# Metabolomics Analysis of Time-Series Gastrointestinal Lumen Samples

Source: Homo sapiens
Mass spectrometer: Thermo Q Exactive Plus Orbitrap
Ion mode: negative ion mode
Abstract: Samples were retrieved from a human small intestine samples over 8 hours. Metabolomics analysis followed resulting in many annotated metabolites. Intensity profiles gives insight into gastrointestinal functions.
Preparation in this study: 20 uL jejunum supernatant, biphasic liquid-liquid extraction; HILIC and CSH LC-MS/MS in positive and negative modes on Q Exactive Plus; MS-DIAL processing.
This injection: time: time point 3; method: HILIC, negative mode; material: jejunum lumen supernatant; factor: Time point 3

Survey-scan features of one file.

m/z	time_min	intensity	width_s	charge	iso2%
134.893	2.17	1.7e5	1	-	-
413.162	2.17	7.5e4	5	-	-
146.964	2.18	2.2e5	1	-	-
132.866	2.19	3.8e5	3	-	-
187.859	2.19	9.3e4	2	-	-
194.854	2.19	1.7e5	4	-	-
375.118	2.20	2.2e5	6	-	-
153.867	2.20	2.0e5	14	-	-
196.852	2.20	1.5e5	7	-	-
134.893	2.21	5.9e5	2	-	-
438.114	2.21	1.6e5	4	1	-
503.030	2.21	1.3e5	6	-	-
116.024	2.22	1.2e5	62	-	-
252.008	2.22	9.3e4	6	-	-
453.284	2.24	9.3e4	7	1	-
195.904	2.24	8.1e4	7	-	-
434.316	2.25	2.3e5	6	-	-
113.023	2.25	2.2e5	4	-	-
407.278	2.25	1.6e5	7	-	-
136.890	2.26	2.4e5	9	-	-
224.826	2.26	1.2e5	9	-	-
161.883	2.26	1.0e5	8	-	-
65.013	2.26	2.5e5	2	-	-
222.828	2.26	9.9e4	9	-	-
135.893	2.27	1.0e5	9	-	-
249.848	2.27	8.2e4	7	-	-
62.984	2.27	1.4e5	7	-	-
186.904	2.27	1.3e5	7	-	-
161.912	2.28	5.6e5	7	-	-
241.898	2.28	4.7e5	7	-	-
515.303	2.28	1.8e5	18	1	-
532.235	2.28	8.4e4	5	-	-
188.902	2.28	7.6e4	8	-	-
221.873	2.28	4.5e5	8	-	-
248.892	2.28	4.3e5	6	-	-
223.871	2.28	3.3e5	8	-	-
240.901	2.28	2.1e5	7	-	-
250.891	2.28	1.9e5	6	-	-
159.885	2.28	1.6e5	8	-	-
225.869	2.28	7.8e4	7	-	-
